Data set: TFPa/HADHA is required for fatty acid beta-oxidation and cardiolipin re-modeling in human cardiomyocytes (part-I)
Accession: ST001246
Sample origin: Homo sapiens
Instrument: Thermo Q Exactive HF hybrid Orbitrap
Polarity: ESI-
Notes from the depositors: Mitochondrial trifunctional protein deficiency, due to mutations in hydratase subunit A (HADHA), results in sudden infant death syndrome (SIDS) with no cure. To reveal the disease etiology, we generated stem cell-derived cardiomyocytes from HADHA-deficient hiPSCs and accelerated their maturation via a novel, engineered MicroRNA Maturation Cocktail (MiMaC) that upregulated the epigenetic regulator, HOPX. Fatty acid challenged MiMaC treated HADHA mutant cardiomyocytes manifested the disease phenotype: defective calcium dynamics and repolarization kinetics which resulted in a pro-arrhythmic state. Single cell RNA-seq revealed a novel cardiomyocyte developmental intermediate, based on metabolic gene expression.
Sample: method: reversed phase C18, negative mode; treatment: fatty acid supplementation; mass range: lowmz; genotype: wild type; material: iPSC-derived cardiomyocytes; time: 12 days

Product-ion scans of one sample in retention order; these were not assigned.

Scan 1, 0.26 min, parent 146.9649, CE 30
m/z (Th)  intensity
72.897  949
75.136  871
87.811  834
101.367  999
103.158  976
110.149  897

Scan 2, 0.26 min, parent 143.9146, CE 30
m/z (Th)  intensity
99.925  999
143.915  91

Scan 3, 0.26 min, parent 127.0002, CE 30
m/z (Th)  intensity
72.634  875
79.500  999
98.897  929

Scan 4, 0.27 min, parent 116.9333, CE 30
m/z (Th)  intensity
90.008  31
99.925  999

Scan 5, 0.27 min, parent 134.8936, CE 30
m/z (Th)  intensity
93.266  12
99.925  16
104.280  12
134.894  999

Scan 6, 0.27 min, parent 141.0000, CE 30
m/z (Th)  intensity
93.074  969
114.008  999

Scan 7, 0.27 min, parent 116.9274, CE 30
m/z (Th)  intensity
90.008  17
99.925  246
116.927  999

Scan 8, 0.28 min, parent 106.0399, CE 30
m/z (Th)  intensity
90.008  24
95.408  27
95.834  27
106.040  999

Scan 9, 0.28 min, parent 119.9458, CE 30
m/z (Th)  intensity
89.565  999
107.779  890
117.716  877

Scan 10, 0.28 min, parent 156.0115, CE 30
m/z (Th)  intensity
78.972  16
79.980  20
92.049  401
102.008  18
129.045  48
156.012  999

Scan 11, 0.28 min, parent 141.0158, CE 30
m/z (Th)  intensity
111.140  421
141.020  999

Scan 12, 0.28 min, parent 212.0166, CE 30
m/z (Th)  intensity
92.049  261
136.043  191
141.000  269
146.097  437
148.112  999
156.012  213

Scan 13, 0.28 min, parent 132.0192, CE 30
m/z (Th)  intensity
73.925  549
77.013  903
91.029  999
105.045  727

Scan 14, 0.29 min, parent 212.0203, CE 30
m/z (Th)  intensity
92.049  269
134.027  69
136.043  235
141.001  290
146.097  468
148.112  999
156.012  206

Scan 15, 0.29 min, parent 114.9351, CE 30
m/z (Th)  intensity
97.930  17
114.935  999

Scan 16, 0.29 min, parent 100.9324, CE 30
m/z (Th)  intensity
99.925  691
100.925  307
100.932  999
100.966  36

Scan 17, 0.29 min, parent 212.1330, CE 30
m/z (Th)  intensity
92.049  309
136.043  233
141.000  308
146.097  457
148.112  999
156.012  213

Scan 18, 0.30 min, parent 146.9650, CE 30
m/z (Th)  intensity
84.521  999
137.738  980

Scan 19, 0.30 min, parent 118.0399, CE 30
m/z (Th)  intensity
91.029  685
100.925  731
118.040  999

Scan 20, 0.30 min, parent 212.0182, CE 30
m/z (Th)  intensity
92.049  289
136.043  206
141.000  291
146.097  494
148.112  999
156.011  232

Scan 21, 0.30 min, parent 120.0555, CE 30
m/z (Th)  intensity
99.690  64
101.146  63
120.056  999

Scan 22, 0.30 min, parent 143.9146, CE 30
m/z (Th)  intensity
99.925  999
143.914  106

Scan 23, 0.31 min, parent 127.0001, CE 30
m/z (Th)  intensity
82.395  933
100.269  999
100.854  904
113.128  869

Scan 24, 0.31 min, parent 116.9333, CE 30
m/z (Th)  intensity
90.008  40
99.925  999

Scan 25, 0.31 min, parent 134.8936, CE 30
m/z (Th)  intensity
70.358  10
80.956  12
91.602  13
93.289  11
103.808  12
129.324  11
134.894  999

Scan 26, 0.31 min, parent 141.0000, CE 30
m/z (Th)  intensity
81.949  759
85.017  740
114.009  999

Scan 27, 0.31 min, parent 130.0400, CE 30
m/z (Th)  intensity
70.923  78
73.341  93
84.628  86
89.013  138
91.717  90
130.040  999

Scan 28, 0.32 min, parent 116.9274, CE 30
m/z (Th)  intensity
90.008  17
99.925  221
116.927  999

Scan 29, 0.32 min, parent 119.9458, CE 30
m/z (Th)  intensity
73.257  999
79.029  869
82.514  799

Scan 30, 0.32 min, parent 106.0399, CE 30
m/z (Th)  intensity
79.415  27
90.008  29
106.040  999

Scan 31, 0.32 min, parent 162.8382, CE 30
m/z (Th)  intensity
125.899  12
162.838  999

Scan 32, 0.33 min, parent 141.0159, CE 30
m/z (Th)  intensity
72.691  241
76.837  222
87.719  205
88.271  193
117.875  253
118.787  234
141.020  999

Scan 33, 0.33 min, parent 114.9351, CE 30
m/z (Th)  intensity
92.086  13
97.930  24
102.042  11
114.935  999

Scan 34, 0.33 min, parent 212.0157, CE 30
m/z (Th)  intensity
92.049  288
134.027  49
136.043  197
141.001  299
146.097  456
148.112  999
156.012  180

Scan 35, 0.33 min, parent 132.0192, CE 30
m/z (Th)  intensity
77.013  891
78.926  583
79.036  606
91.029  999
120.157  649

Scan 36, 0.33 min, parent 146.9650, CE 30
m/z (Th)  intensity
104.503  898
109.839  999

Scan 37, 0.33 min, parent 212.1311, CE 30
m/z (Th)  intensity
92.049  283
134.027  56
136.042  185
141.000  307
146.097  459
148.112  999
156.012  228
212.133  62

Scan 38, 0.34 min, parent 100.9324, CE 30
m/z (Th)  intensity
84.026  30
100.932  999

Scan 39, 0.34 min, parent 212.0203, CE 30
m/z (Th)  intensity
92.049  255
136.042  190
141.001  268
146.097  436
148.112  999
156.012  205

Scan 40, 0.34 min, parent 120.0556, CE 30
m/z (Th)  intensity
76.783  68
77.403  58
78.853  60
101.516  58
103.649  70
120.056  999
